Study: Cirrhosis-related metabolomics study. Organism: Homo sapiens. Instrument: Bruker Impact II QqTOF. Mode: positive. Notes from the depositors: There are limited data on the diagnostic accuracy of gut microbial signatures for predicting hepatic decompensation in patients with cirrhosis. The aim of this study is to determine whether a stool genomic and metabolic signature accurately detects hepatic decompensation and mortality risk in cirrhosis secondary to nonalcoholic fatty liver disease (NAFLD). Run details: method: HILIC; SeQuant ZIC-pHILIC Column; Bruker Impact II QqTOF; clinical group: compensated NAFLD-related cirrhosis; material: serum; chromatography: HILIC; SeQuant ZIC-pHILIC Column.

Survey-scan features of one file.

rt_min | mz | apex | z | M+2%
9.22 | 133.036 | 7.1e4 | 1 | 4
9.22 | 104.057 | 5.4e4 | 1 | 4
9.22 | 102.059 | 5.8e3 | - | -
9.28 | 132.107 | 1.5e6 | 1 | 1
9.28 | 86.100 | 7.0e5 | 1 | -
9.28 | 150.063 | 2.8e5 | 1 | 4
9.28 | 130.091 | 1.9e5 | 1 | 2
9.28 | 119.020 | 3.1e4 | - | -
9.28 | 312.172 | 1.0e4 | 1 | -
9.28 | 136.047 | 8.5e3 | - | -
9.28 | 84.084 | 6.1e3 | - | -
9.28 | 498.206 | 5.9e3 | - | -
9.28 | 500.222 | 5.2e3 | 1 | -
9.28 | 341.182 | 2.5e3 | - | -
9.32 | 189.129 | 1.1e4 | - | -
9.32 | 786.607 | 5.5e3 | 1 | 24
9.32 | 247.135 | 4.1e3 | - | -
9.37 | 703.583 | 1.7e4 | 1 | 12
9.37 | 354.194 | 1.6e4 | - | -
9.37 | 209.098 | 1.2e4 | 1 | -
9.37 | 758.577 | 1.1e4 | 1 | -
9.37 | 192.072 | 4.8e3 | - | -
9.37 | 133.066 | 4.6e3 | - | -
9.37 | 782.579 | 2.8e3 | 1 | -
9.43 | 223.099 | 3.1e4 | - | -
9.43 | 701.567 | 3.3e3 | 1 | -
9.43 | 784.592 | 2.7e3 | 1 | -
9.48 | 118.091 | 1.2e6 | 1 | -
9.48 | 72.084 | 4.6e5 | - | -
9.48 | 258.116 | 1.0e5 | 1 | -
9.48 | 298.156 | 1.6e4 | - | -
9.48 | 585.279 | 1.1e4 | - | -
9.48 | 134.086 | 4.7e3 | - | -
9.53 | 182.087 | 7.6e5 | 1 | -
9.53 | 205.103 | 6.6e5 | 1 | -
9.53 | 188.076 | 4.0e5 | 1 | -
9.53 | 114.070 | 3.6e5 | - | -
9.53 | 165.060 | 1.6e5 | 1 | -
9.53 | 136.080 | 1.3e5 | - | -
9.53 | 123.049 | 2.9e4 | - | -
9.53 | 146.065 | 1.6e4 | - | -
9.53 | 129.107 | 2.7e3 | - | -
9.58 | 246.213 | 1.5e5 | - | -
9.58 | 198.103 | 1.2e5 | 1 | 2
9.58 | 180.092 | 5.7e4 | 1 | -
9.58 | 163.065 | 2.4e4 | - | -
9.58 | 162.082 | 6.2e3 | - | -
9.58 | 85.032 | 4.1e3 | - | -
9.63 | 132.081 | 1.5e5 | 1 | -
9.68 | 104.111 | 1.3e6 | 1 | -
9.68 | 207.213 | 2.9e4 | - | -
9.72 | 154.064 | 5.7e3 | - | -
9.74 | 129.071 | 1.4e4 | 1 | -
9.74 | 227.095 | 5.5e3 | - | -
9.79 | 203.059 | 2.0e4 | 1 | -
9.79 | 383.123 | 5.4e3 | 1 | -
9.79 | 152.043 | 5.0e3 | - | -
9.84 | 90.059 | 2.4e5 | 1 | -
9.84 | 180.092 | 4.4e4 | - | -
9.84 | 166.059 | 2.2e4 | - | -
9.84 | 145.055 | 1.3e4 | - | -
9.84 | 270.125 | 1.2e4 | - | -
9.84 | 187.102 | 7.8e3 | - | -
9.84 | 169.091 | 6.7e3 | - | -
9.84 | 127.043 | 4.0e3 | - | -
9.84 | 123.085 | 3.2e3 | - | -
9.84 | 126.107 | 2.7e3 | - | -
9.89 | 116.075 | 4.4e3 | - | -
9.94 | 169.041 | 4.5e4 | 1 | -
9.94 | 134.086 | 6.7e3 | - | -
9.97 | 120.070 | 1.9e5 | 1 | 1
9.97 | 102.059 | 2.7e4 | 1 | -
9.97 | 74.064 | 2.6e4 | - | -
10.02 | 168.082 | 2.3e4 | - | -
10.02 | 142.052 | 1.0e4 | - | -
10.12 | 169.064 | 1.7e4 | - | -
10.22 | 147.081 | 5.6e5 | 1 | 1
10.22 | 130.055 | 3.9e5 | 1 | 1
10.22 | 84.048 | 2.0e4 | - | -
10.22 | 101.075 | 1.6e4 | - | -
10.27 | 118.066 | 2.8e4 | - | -
10.27 | 499.065 | 4.1e3 | - | -
10.27 | 740.574 | 2.8e3 | 1 | -
10.32 | 76.043 | 4.9e4 | - | -
10.32 | 713.074 | 1.7e4 | 1 | 81
10.32 | 711.079 | 1.4e4 | 1 | -
10.32 | 212.101 | 1.2e4 | 1 | 6
10.32 | 605.071 | 1.2e4 | 1 | 83
10.32 | 658.075 | 8.4e3 | - | -
10.32 | 660.072 | 8.2e3 | 1 | 73
10.32 | 709.080 | 7.8e3 | 1 | -
10.32 | 717.069 | 7.7e3 | 1 | 48
10.32 | 185.086 | 7.6e3 | - | -
10.32 | 203.058 | 7.3e3 | - | -
10.32 | 603.074 | 5.4e3 | - | -
10.32 | 609.065 | 5.3e3 | 1 | 42
10.32 | 793.577 | 4.7e3 | 1 | 56
10.32 | 113.112 | 4.7e3 | - | -
10.32 | 604.074 | 4.3e3 | - | -
10.32 | 792.581 | 3.9e3 | - | -
10.32 | 177.049 | 3.5e3 | - | -
10.32 | 664.066 | 3.5e3 | - | -
10.32 | 791.583 | 3.0e3 | - | -
10.32 | 497.067 | 3.0e3 | - | -
10.32 | 501.063 | 3.0e3 | - | -
10.32 | 446.061 | 2.8e3 | 1 | 59
10.32 | 739.580 | 2.6e3 | - | -
10.32 | 552.069 | 2.5e3 | - | -
10.37 | 115.091 | 5.5e3 | - | -
10.37 | 203.097 | 4.9e3 | - | -
10.37 | 656.077 | 4.4e3 | - | -
10.37 | 179.046 | 3.8e3 | - | -
10.37 | 221.109 | 3.7e3 | - | -
10.37 | 167.076 | 3.6e3 | - | -
10.37 | 219.104 | 3.2e3 | - | -
10.37 | 177.081 | 3.1e3 | - | -
10.42 | 126.026 | 4.5e4 | - | -
10.42 | 130.113 | 4.0e4 | 1 | -
10.42 | 141.060 | 5.1e3 | - | -
10.42 | 115.043 | 4.7e3 | - | -
10.47 | 133.065 | 3.4e4 | 1 | -
10.47 | 87.059 | 5.3e3 | - | -
10.52 | 176.108 | 1.6e5 | 1 | -
10.52 | 159.082 | 1.1e5 | 1 | -
10.52 | 113.075 | 8.2e3 | - | -
10.52 | 116.075 | 3.1e3 | - | -
10.57 | 148.065 | 8.6e5 | 1 | 1
10.57 | 130.055 | 2.1e5 | 1 | -
10.57 | 102.059 | 6.5e4 | 1 | -
10.57 | 84.048 | 3.1e4 | 1 | -
10.57 | 131.039 | 2.5e3 | - | -
10.62 | 170.048 | 7.1e3 | - | -
10.62 | 248.130 | 2.6e3 | - | -
10.67 | 106.054 | 3.1e4 | 1 | -
10.67 | 280.146 | 1.1e4 | 1 | -
10.67 | 310.120 | 1.0e4 | 1 | 8
10.67 | 294.161 | 8.9e3 | 1 | -
10.67 | 170.098 | 5.4e3 | - | -
10.67 | 223.098 | 4.6e3 | - | -
10.67 | 276.151 | 3.0e3 | - | -
10.67 | 328.146 | 2.7e3 | - | -
10.72 | 288.081 | 5.4e3 | - | -
10.72 | 262.135 | 5.4e3 | - | -
10.72 | 252.114 | 3.2e3 | - | -
10.72 | 234.104 | 2.7e3 | - | -
10.77 | 117.118 | 2.5e3 | - | -
10.81 | 134.050 | 2.1e4 | 1 | -
10.81 | 116.039 | 4.8e3 | - | -
10.81 | 88.043 | 4.4e3 | - | -
10.81 | 156.032 | 2.6e3 | - | -
10.91 | 203.059 | 5.6e3 | - | -
10.91 | 198.103 | 2.8e3 | - | -
10.94 | 383.123 | 2.5e3 | - | -
11.02 | 309.136 | 2.7e3 | - | -
11.13 | 98.979 | 2.9e3 | - | -
12.10 | 241.037 | 3.7e3 | - | -
12.52 | 111.060 | 4.8e3 | - | -
12.55 | 157.085 | 4.2e3 | - | -
12.59 | 178.064 | 4.5e3 | - | -
12.68 | 156.082 | 4.8e4 | - | -
12.68 | 110.076 | 7.6e3 | - | -
12.76 | 315.238 | 3.5e3 | 1 | -
12.79 | 310.199 | 2.9e3 | - | -
12.80 | 133.033 | 2.1e4 | - | -
13.05 | 170.098 | 5.1e3 | - | -
13.07 | 110.076 | 6.9e3 | - | -
13.73 | 178.064 | 4.2e3 | 1 | -
14.46 | 203.156 | 7.3e3 | 1 | -
14.53 | 189.166 | 4.8e3 | - | -
15.33 | 161.134 | 5.3e3 | - | -
15.80 | 309.172 | 6.5e3 | - | -
15.89 | 83.025 | 3.0e3 | - | -
16.14 | 129.107 | 8.7e3 | - | -
16.15 | 147.118 | 4.6e5 | 1 | 1
16.15 | 130.091 | 1.4e5 | 1 | 1
16.15 | 84.085 | 1.4e4 | - | -
16.15 | 169.100 | 6.6e3 | - | -
16.19 | 293.225 | 9.5e3 | - | -
16.57 | 115.091 | 1.3e4 | - | -
16.57 | 118.091 | 6.0e3 | - | -
16.57 | 155.084 | 3.2e3 | - | -
16.57 | 133.102 | 9.0e4 | 1 | 1
16.60 | 116.075 | 4.9e4 | 1 | -
16.63 | 189.140 | 1.5e4 | 1 | -
16.63 | 70.069 | 4.3e3 | - | -
16.63 | 265.193 | 4.9e3 | 1 | -
16.96 | 349.236 | 3.6e3 | - | -
16.97 | 371.219 | 5.0e3 | 1 | -
17.05 | 175.125 | 1.3e5 | 1 | -
17.05 | 130.102 | 4.3e3 | - | -
17.10 | 486.983 | 3.8e3 | - | -
17.10 | 568.987 | 2.9e3 | - | -
17.15 | 197.107 | 2.9e4 | 1 | -
17.15 | 179.096 | 5.5e3 | - | -
17.20 | 219.089 | 2.5e4 | 1 | -
17.20 | 383.096 | 8.6e3 | 1 | -
17.20 | 547.104 | 4.8e3 | 1 | -
17.20 | 465.099 | 4.6e3 | 1 | -
17.20 | 629.106 | 4.4e3 | 1 | -
17.20 | 301.093 | 4.4e3 | - | -
